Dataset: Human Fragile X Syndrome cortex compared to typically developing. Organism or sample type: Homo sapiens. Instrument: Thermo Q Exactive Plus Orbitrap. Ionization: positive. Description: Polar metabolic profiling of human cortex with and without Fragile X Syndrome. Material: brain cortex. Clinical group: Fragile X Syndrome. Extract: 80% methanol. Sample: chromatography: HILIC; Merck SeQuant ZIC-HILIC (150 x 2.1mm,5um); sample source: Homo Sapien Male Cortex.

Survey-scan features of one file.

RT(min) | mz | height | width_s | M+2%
4.48 | 113.108 | 3.2e6 | 19 | -
4.50 | 88.076 | 2.7e6 | 6 | -
4.55 | 103.055 | 1.3e6 | 9 | -
4.57 | 88.076 | 2.5e6 | 6 | -
4.60 | 134.027 | 2.0e6 | 6 | -
4.60 | 88.022 | 1.1e6 | 10 | -
4.60 | 86.061 | 1.0e6 | 23 | -
4.62 | 139.123 | 2.5e6 | 16 | -
4.62 | 114.062 | 1.7e6 | 16 | -
4.62 | 114.061 | 9.8e5 | 12 | -
4.67 | 114.066 | 2.6e8 | 24 | -
4.67 | 115.070 | 1.2e7 | 22 | -
4.67 | 227.125 | 8.9e6 | 16 | -
4.67 | 115.063 | 3.2e6 | 10 | -
4.67 | 103.055 | 2.3e6 | 7 | -
4.67 | 218.139 | 6.8e5 | 36 | -
4.69 | 136.048 | 9.7e5 | 20 | -
4.72 | 166.073 | 9.6e5 | 29 | -
4.74 | 114.071 | 2.0e6 | 20 | 47
4.74 | 118.065 | 1.2e6 | 13 | -
4.79 | 158.096 | 4.3e6 | 6 | -
4.79 | 171.076 | 3.9e6 | 37 | -
4.79 | 111.092 | 2.5e6 | 29 | -
4.79 | 157.079 | 2.4e6 | 6 | -
4.79 | 215.154 | 2.3e6 | 7 | -
4.79 | 155.154 | 2.1e6 | 6 | -
4.79 | 104.107 | 1.7e6 | 6 | -
4.79 | 241.154 | 1.4e6 | 37 | -
4.79 | 185.111 | 1.1e6 | 6 | -
4.81 | 118.065 | 1.9e6 | 10 | 8
4.81 | 149.060 | 1.1e6 | 17 | -
4.84 | 234.077 | 1.9e6 | 17 | -
4.84 | 250.051 | 7.4e5 | 19 | -
4.86 | 120.081 | 7.7e7 | 17 | -
4.86 | 166.086 | 7.4e7 | 13 | -
4.86 | 103.055 | 6.7e6 | 13 | -
4.86 | 131.049 | 1.1e6 | 17 | -
4.88 | 91.055 | 1.0e6 | 24 | -
4.88 | 143.082 | 7.3e5 | 14 | -
4.88 | 72.081 | 6.7e5 | 19 | -
4.91 | 132.102 | 2.2e6 | 6 | -
4.91 | 138.043 | 1.5e6 | 6 | -
4.93 | 74.097 | 3.3e6 | 9 | -
4.93 | 302.125 | 2.6e6 | 13 | -
4.93 | 113.035 | 1.8e6 | 17 | -
4.93 | 86.061 | 1.4e6 | 17 | -
4.93 | 98.985 | 1.2e6 | 54 | -
4.93 | 125.071 | 1.0e6 | 17 | -
4.98 | 86.097 | 4.2e6 | 7 | -
4.98 | 138.043 | 4.2e6 | 6 | -
4.98 | 103.055 | 2.9e6 | 7 | -
4.98 | 104.071 | 1.0e6 | 49 | -
5.00 | 88.076 | 3.5e6 | 26 | -
5.00 | 158.096 | 2.2e6 | 6 | -
5.00 | 157.079 | 2.1e6 | 7 | -
5.00 | 215.154 | 1.3e6 | 7 | -
5.00 | 185.111 | 9.9e5 | 7 | -
5.00 | 110.035 | 8.5e5 | 9 | -
5.00 | 144.982 | 7.4e5 | 6 | -
5.00 | 114.055 | 6.7e5 | 26 | -
5.03 | 113.108 | 3.6e6 | 14 | -
5.03 | 144.102 | 2.6e6 | 7 | -
5.03 | 155.154 | 1.3e6 | 6 | -
5.03 | 86.061 | 1.2e6 | 14 | -
5.03 | 283.140 | 8.1e5 | 39 | -
5.05 | 158.081 | 1.3e6 | 27 | -
5.05 | 137.038 | 1.2e6 | 11 | -
5.08 | 141.066 | 3.0e6 | 19 | -
5.08 | 182.104 | 2.4e6 | 20 | -
5.08 | 171.113 | 2.0e6 | 49 | -
5.08 | 137.062 | 8.0e5 | 11 | -
5.08 | 115.123 | 6.7e5 | 230 | -
5.10 | 119.035 | 1.7e6 | 9 | -
5.10 | 138.051 | 8.8e5 | 24 | -
5.12 | 86.097 | 9.0e6 | 9 | -
5.12 | 113.108 | 3.9e6 | 27 | -
5.17 | 119.035 | 2.2e6 | 17 | -
5.17 | 72.081 | 8.3e5 | 24 | -
5.19 | 137.046 | 5.2e8 | 24 | -
5.22 | 138.043 | 8.0e6 | 14 | -
5.22 | 273.084 | 2.2e6 | 20 | -
5.22 | 110.035 | 1.7e6 | 20 | -
5.22 | 262.165 | 9.1e5 | 31 | -
5.24 | 159.028 | 3.0e7 | 30 | -
5.24 | 295.066 | 7.6e6 | 27 | -
5.24 | 137.040 | 3.8e6 | 24 | -
5.24 | 137.051 | 3.6e6 | 24 | -
5.24 | 88.076 | 2.9e6 | 20 | -
5.24 | 137.053 | 1.6e6 | 17 | -
5.24 | 137.063 | 1.1e6 | 14 | -
5.26 | 139.052 | 6.8e5 | 23 | -
5.29 | 157.079 | 7.3e5 | 9 | -
5.29 | 137.029 | 7.2e5 | 28 | -
5.31 | 86.097 | 3.1e7 | 11 | -
5.31 | 114.066 | 8.5e6 | 21 | -
5.31 | 144.102 | 7.4e6 | 24 | -
5.31 | 268.140 | 7.2e6 | 21 | -
5.31 | 175.002 | 4.3e6 | 34 | -
5.34 | 137.031 | 6.9e5 | 20 | -
5.36 | 132.102 | 6.7e7 | 37 | -
5.38 | 86.097 | 3.3e7 | 23 | -
5.45 | 150.058 | 1.3e6 | 6 | -
5.48 | 157.079 | 1.0e6 | 13 | -
5.53 | 204.123 | 1.3e7 | 26 | 1
5.55 | 130.050 | 3.4e6 | 11 | -
5.55 | 139.123 | 2.7e6 | 7 | -
5.55 | 118.082 | 7.5e5 | 10 | -
5.57 | 113.108 | 3.1e6 | 17 | -
5.57 | 111.092 | 2.0e6 | 11 | -
5.57 | 186.112 | 1.5e6 | 19 | -
5.57 | 427.108 | 1.3e6 | 19 | -
5.57 | 155.154 | 1.2e6 | 14 | -
5.57 | 215.154 | 8.8e5 | 13 | -
5.60 | 88.076 | 2.6e6 | 19 | -
5.60 | 120.091 | 6.6e5 | 13 | -
5.62 | 139.123 | 2.0e6 | 13 | -
5.62 | 241.079 | 1.1e6 | 26 | -
5.62 | 98.985 | 1.0e6 | 34 | -
5.62 | 84.045 | 1.0e6 | 14 | -
5.62 | 162.076 | 9.1e5 | 27 | -
5.64 | 137.046 | 4.7e7 | 6 | -
5.64 | 133.032 | 5.3e6 | 6 | -
5.67 | 150.058 | 2.0e7 | 7 | -
5.67 | 198.087 | 5.0e6 | 24 | -
5.67 | 133.105 | 2.8e6 | 14 | -
5.67 | 130.086 | 1.2e6 | 14 | -
5.67 | 184.060 | 6.7e5 | 39 | -
5.69 | 219.097 | 4.1e6 | 17 | -
5.69 | 118.082 | 1.6e6 | 16 | -
5.72 | 86.097 | 3.0e7 | 6 | -
5.72 | 130.050 | 5.8e6 | 16 | -
5.72 | 84.045 | 1.2e6 | 17 | -
5.76 | 150.058 | 3.4e7 | 6 | -
5.76 | 559.151 | 3.8e6 | 21 | 6
5.81 | 118.086 | 2.6e8 | 23 | -
5.81 | 269.088 | 4.3e6 | 23 | -
5.81 | 235.165 | 1.8e6 | 14 | -
5.81 | 119.084 | 8.9e5 | 23 | -
5.81 | 248.149 | 7.2e5 | 29 | -
5.84 | 291.070 | 7.4e6 | 27 | 2
5.84 | 104.053 | 5.3e6 | 16 | 5
5.84 | 307.044 | 4.1e6 | 30 | -
5.84 | 88.076 | 2.8e6 | 17 | -
5.86 | 150.058 | 4.5e7 | 11 | 4
5.86 | 133.032 | 1.8e7 | 13 | 5
5.86 | 175.071 | 1.2e6 | 20 | -
5.86 | 102.055 | 9.8e5 | 19 | -
5.86 | 72.081 | 7.6e5 | 7 | -
5.88 | 144.982 | 3.3e6 | 6 | -
5.88 | 151.062 | 2.4e6 | 19 | 6
5.88 | 146.980 | 1.5e6 | 10 | -
5.88 | 118.090 | 1.5e6 | 21 | -
5.88 | 247.092 | 8.5e5 | 27 | -
5.93 | 146.060 | 1.1e6 | 17 | -
5.93 | 104.071 | 9.1e5 | 34 | -
5.93 | 120.091 | 6.7e5 | 7 | -
5.98 | 188.071 | 1.8e7 | 20 | 1
5.98 | 205.097 | 9.7e6 | 19 | -
5.98 | 227.079 | 8.7e5 | 14 | -
6.00 | 113.108 | 3.3e6 | 61 | -
6.00 | 139.123 | 2.4e6 | 35 | -
6.00 | 171.113 | 1.5e6 | 144 | -
6.00 | 189.087 | 8.0e5 | 19 | -
6.03 | 88.076 | 3.0e6 | 13 | -
6.03 | 111.092 | 2.7e6 | 6 | -
6.03 | 144.982 | 1.5e6 | 6 | -
6.03 | 72.081 | 7.6e5 | 12 | -
6.03 | 104.107 | 7.3e5 | 6 | -
6.03 | 146.980 | 6.9e5 | 6 | -
6.03 | 114.092 | 6.5e5 | 123 | -
6.10 | 201.087 | 3.0e6 | 22 | -
6.10 | 98.985 | 1.1e6 | 12 | -
6.12 | 138.055 | 3.5e6 | 19 | -
6.12 | 157.079 | 1.8e6 | 12 | -
6.12 | 111.092 | 1.7e6 | 17 | -
6.12 | 176.038 | 1.5e6 | 20 | -
6.12 | 155.154 | 1.1e6 | 13 | -
6.12 | 215.154 | 9.5e5 | 12 | -
6.12 | 158.097 | 9.3e5 | 75 | -
6.12 | 185.111 | 6.7e5 | 14 | -
6.20 | 130.159 | 8.5e5 | 107 | -
6.22 | 282.120 | 1.7e6 | 17 | -
6.24 | 257.113 | 2.6e6 | 22 | -
6.27 | 112.051 | 3.8e6 | 19 | 2
6.27 | 275.124 | 3.6e6 | 23 | 2
6.27 | 244.093 | 1.1e6 | 19 | -
6.27 | 149.023 | 1.1e6 | 153 | -
6.27 | 125.071 | 7.5e5 | 14 | -
6.29 | 224.128 | 1.7e6 | 228 | -
6.29 | 204.087 | 1.6e6 | 38 | -
6.29 | 186.076 | 8.5e5 | 38 | -
6.32 | 98.985 | 1.0e6 | 12 | -
6.32 | 266.075 | 7.7e5 | 20 | -
6.34 | 72.081 | 6.3e6 | 7 | -
6.37 | 187.108 | 6.9e6 | 28 | 1
6.39 | 88.076 | 2.9e6 | 22 | -
6.39 | 104.071 | 2.2e6 | 28 | -
6.39 | 146.027 | 7.0e5 | 16 | -
6.39 | 214.091 | 7.0e5 | 136 | -
6.41 | 139.123 | 2.0e6 | 16 | -
6.41 | 203.139 | 1.2e6 | 20 | -
6.44 | 194.048 | 2.7e6 | 38 | 5
6.46 | 124.087 | 1.6e6 | 14 | -
6.46 | 98.985 | 1.0e6 | 19 | -
6.51 | 244.079 | 2.7e6 | 30 | -
6.53 | 72.081 | 2.5e7 | 9 | -
6.53 | 170.093 | 8.6e6 | 17 | -
6.56 | 88.076 | 2.6e6 | 22 | -
6.58 | 118.087 | 4.5e7 | 14 | -
6.58 | 212.095 | 1.5e7 | 136 | -
6.58 | 217.118 | 2.9e6 | 29 | -
6.58 | 310.176 | 8.6e5 | 39 | -
6.61 | 631.123 | 8.1e5 | 13 | -
6.61 | 175.023 | 7.3e5 | 17 | -
6.63 | 72.081 | 2.5e7 | 10 | -
6.63 | 86.097 | 9.0e5 | 14 | -
6.65 | 234.077 | 2.2e6 | 33 | -
6.70 | 139.123 | 1.9e6 | 17 | -
6.70 | 215.154 | 6.7e5 | 12 | -
6.73 | 74.097 | 3.3e6 | 62 | -
6.73 | 116.066 | 1.2e6 | 6 | -
6.75 | 306.081 | 2.9e6 | 23 | -
6.77 | 114.067 | 4.0e6 | 17 | -
6.77 | 284.099 | 2.0e6 | 20 | -
6.77 | 116.083 | 6.6e5 | 16 | -
6.80 | 132.102 | 1.4e6 | 23 | -
6.82 | 70.066 | 1.6e7 | 7 | -
6.82 | 86.097 | 9.1e5 | 67 | -
6.85 | 152.057 | 3.7e6 | 20 | -
6.85 | 322.055 | 1.5e6 | 24 | 7
6.85 | 171.096 | 1.1e6 | 20 | -
6.85 | 189.123 | 8.3e5 | 20 | -
6.87 | 116.071 | 2.7e8 | 20 | -
6.87 | 70.066 | 1.9e7 | 9 | -
6.87 | 241.155 | 1.2e6 | 24 | -
6.87 | 117.068 | 1.1e6 | 19 | -
6.89 | 206.102 | 8.9e5 | 29 | -
6.92 | 170.092 | 1.4e7 | 26 | -
6.94 | 88.076 | 2.7e6 | 10 | -
6.94 | 116.075 | 1.4e6 | 23 | -
6.94 | 91.055 | 1.3e6 | 12 | -
6.97 | 117.074 | 1.2e7 | 9 | -
6.97 | 116.067 | 1.4e6 | 12 | -
6.99 | 250.051 | 8.9e5 | 100 | -
7.01 | 123.044 | 3.5e6 | 17 | -
7.01 | 147.044 | 2.0e6 | 10 | -
7.01 | 163.053 | 1.9e6 | 40 | -
7.01 | 95.050 | 7.9e5 | 13 | -
7.04 | 182.081 | 2.0e7 | 19 | 1
7.04 | 136.076 | 8.7e6 | 17 | -
7.04 | 165.055 | 7.0e6 | 17 | -
7.04 | 119.049 | 2.2e6 | 17 | -
7.04 | 91.055 | 1.8e6 | 12 | -
7.04 | 229.155 | 9.8e5 | 22 | -
7.06 | 213.098 | 1.3e6 | 136 | -
7.09 | 88.076 | 3.0e6 | 12 | -
7.09 | 371.113 | 1.8e6 | 17 | -
7.09 | 134.081 | 8.1e5 | 17 | -
7.11 | 113.108 | 2.8e6 | 13 | -
7.13 | 175.058 | 1.5e6 | 14 | -
7.16 | 160.133 | 1.2e6 | 20 | 17
7.16 | 98.985 | 1.1e6 | 25 | -
7.16 | 122.081 | 9.2e5 | 19 | -
7.18 | 162.112 | 1.2e8 | 16 | 1
7.18 | 385.129 | 1.8e6 | 19 | -
7.18 | 153.041 | 7.8e5 | 17 | -
7.25 | 146.118 | 6.2e6 | 19 | -
7.25 | 162.107 | 7.4e5 | 16 | -
7.28 | 173.092 | 7.9e6 | 22 | -
7.28 | 244.129 | 2.1e6 | 23 | -
7.28 | 274.187 | 8.1e5 | 22 | -
7.28 | 241.129 | 7.4e5 | 33 | -
7.33 | 183.078 | 2.4e6 | 46 | -
7.35 | 118.087 | 6.5e6 | 28 | -
7.35 | 74.097 | 4.1e6 | 55 | -
7.35 | 113.108 | 2.5e6 | 41 | -
7.35 | 166.053 | 8.0e5 | 16 | -
7.38 | 111.092 | 1.3e6 | 38 | -
7.40 | 277.089 | 7.9e5 | 32 | 23
7.45 | 203.103 | 1.7e6 | 20 | -
7.47 | 104.071 | 1.6e6 | 51 | -
7.47 | 203.053 | 1.2e6 | 20 | -
7.50 | 247.058 | 1.5e6 | 16 | -
7.50 | 262.128 | 9.0e5 | 20 | -
7.57 | 122.027 | 1.0e6 | 19 | -
7.59 | 183.078 | 2.2e6 | 9 | -
7.59 | 254.069 | 1.8e6 | 17 | 5
7.67 | 205.068 | 6.7e6 | 16 | 1
7.67 | 233.063 | 1.1e6 | 19 | -
7.72 | 156.077 | 5.3e6 | 6 | -
7.76 | 191.103 | 4.8e6 | 14 | -
7.76 | 102.055 | 1.4e6 | 6 | -
7.76 | 174.076 | 7.4e5 | 12 | -
7.79 | 88.076 | 2.8e6 | 29 | -
7.79 | 104.107 | 2.4e6 | 7 | -
7.79 | 247.140 | 1.9e6 | 16 | -
7.81 | 132.077 | 8.1e7 | 4 | -
7.81 | 176.092 | 1.6e6 | 13 | -
7.84 | 310.113 | 1.2e6 | 14 | -
7.86 | 274.092 | 1.9e6 | 14 | -
7.86 | 292.103 | 8.9e5 | 14 | -
7.88 | 74.061 | 3.7e6 | 11 | -
7.88 | 336.087 | 1.8e6 | 17 | -
7.88 | 203.223 | 1.4e6 | 95 | -
7.88 | 362.083 | 1.2e6 | 16 | -
7.88 | 296.066 | 8.9e5 | 19 | -
7.88 | 255.145 | 7.8e5 | 19 | -
7.88 | 119.086 | 7.3e5 | 21 | -
7.88 | 184.073 | 7.1e5 | 17 | -
7.88 | 290.135 | 6.8e5 | 16 | -
7.91 | 258.110 | 1.3e8 | 17 | 1
7.91 | 120.066 | 1.3e7 | 14 | -
7.91 | 133.074 | 6.3e6 | 6 | -
7.91 | 104.107 | 4.4e6 | 14 | -
7.91 | 102.055 | 3.5e6 | 13 | -
7.91 | 74.097 | 3.5e6 | 27 | -
7.91 | 178.059 | 7.3e5 | 14 | -
7.91 | 93.045 | 6.7e5 | 13 | -
7.93 | 156.077 | 3.9e7 | 11 | -
7.93 | 110.072 | 1.5e7 | 11 | -
7.96 | 280.092 | 3.6e6 | 22 | -
8.00 | 132.071 | 9.6e6 | 10 | -
8.03 | 132.069 | 3.9e6 | 26 | -
8.03 | 132.067 | 2.1e6 | 10 | -
8.03 | 132.088 | 1.8e6 | 21 | -
8.03 | 515.212 | 8.5e5 | 11 | -
8.05 | 132.052 | 6.6e5 | 21 | -
8.07 | 389.179 | 2.2e6 | 14 | -
8.10 | 133.074 | 1.7e7 | 11 | 3
8.12 | 132.084 | 5.4e6 | 20 | -
8.15 | 132.073 | 1.4e7 | 17 | -
8.15 | 132.061 | 4.9e6 | 14 | -
8.15 | 132.094 | 3.4e6 | 11 | -
8.15 | 132.067 | 2.6e6 | 20 | -
8.17 | 90.055 | 3.6e7 | 17 | -
8.17 | 132.072 | 1.3e7 | 20 | -
8.17 | 132.085 | 3.7e6 | 16 | -
8.17 | 132.127 | 1.8e6 | 20 | -
8.17 | 115.070 | 8.7e5 | 30 | -
8.19 | 263.146 | 2.0e7 | 19 | -
8.19 | 115.051 | 9.1e5 | 29 | -
8.22 | 132.077 | 1.7e9 | 29 | -
8.22 | 90.055 | 3.8e7 | 14 | -
8.22 | 133.074 | 1.8e7 | 13 | -
8.22 | 147.076 | 1.3e7 | 6 | -
8.22 | 154.059 | 1.3e6 | 16 | -
8.22 | 525.285 | 9.5e5 | 13 | -
8.24 | 114.066 | 1.6e7 | 26 | -
8.24 | 84.045 | 4.6e6 | 6 | -
8.24 | 136.048 | 1.0e6 | 19 | -
8.24 | 285.128 | 6.7e5 | 14 | -
8.26 | 132.061 | 2.7e6 | 16 | -
8.29 | 132.125 | 1.0e6 | 14 | -
8.31 | 132.092 | 3.1e6 | 20 | -
8.31 | 132.087 | 2.4e6 | 7 | -
8.31 | 133.082 | 2.2e6 | 7 | -
8.31 | 155.154 | 1.7e6 | 6 | -
8.31 | 87.056 | 9.2e5 | 34 | -
8.31 | 361.165 | 7.5e5 | 11 | -
8.34 | 132.060 | 2.6e6 | 7 | -
8.34 | 203.223 | 1.7e6 | 18 | -
8.34 | 132.064 | 1.4e6 | 29 | -
8.34 | 343.164 | 9.7e5 | 31 | -
8.36 | 147.076 | 1.3e8 | 7 | -
8.36 | 132.073 | 7.5e6 | 6 | -
8.36 | 131.053 | 6.1e6 | 7 | -
8.36 | 156.077 | 5.0e6 | 6 | -
8.36 | 169.058 | 3.4e6 | 11 | -
8.36 | 126.022 | 3.0e6 | 6 | -
8.36 | 101.071 | 2.5e6 | 7 | -
8.38 | 129.066 | 1.7e7 | 13 | -
8.38 | 104.071 | 1.1e6 | 9 | -
8.38 | 151.048 | 7.6e5 | 10 | -
8.38 | 186.106 | 7.5e5 | 14 | -
8.41 | 84.045 | 3.5e7 | 7 | -
8.41 | 230.096 | 4.4e6 | 14 | 7
8.41 | 83.061 | 2.6e6 | 13 | -
8.41 | 147.069 | 1.0e6 | 10 | -
8.43 | 130.050 | 1.5e8 | 16 | 1
8.43 | 148.080 | 9.3e6 | 17 | -
8.43 | 156.077 | 7.2e6 | 11 | -
8.43 | 146.092 | 3.5e6 | 9 | -
8.43 | 86.061 | 1.6e6 | 6 | -
8.43 | 147.082 | 1.0e6 | 13 | -
8.45 | 131.053 | 8.5e6 | 11 | -
8.45 | 133.061 | 2.6e6 | 17 | -
8.45 | 148.073 | 1.4e6 | 14 | -
8.45 | 147.070 | 1.3e6 | 10 | -
8.45 | 147.081 | 8.6e5 | 11 | -
8.45 | 146.165 | 6.5e5 | 74 | -
8.48 | 84.045 | 3.4e7 | 11 | -
8.48 | 261.144 | 2.4e6 | 18 | -
8.50 | 87.045 | 1.2e7 | 6 | -
8.50 | 118.086 | 5.4e6 | 11 | -
8.50 | 190.071 | 4.1e6 | 17 | -
8.50 | 256.093 | 2.4e6 | 21 | -
8.50 | 130.046 | 7.6e5 | 9 | -
8.53 | 86.061 | 1.4e7 | 6 | -
8.53 | 126.022 | 1.2e7 | 16 | 6
8.53 | 172.060 | 1.3e6 | 17 | -
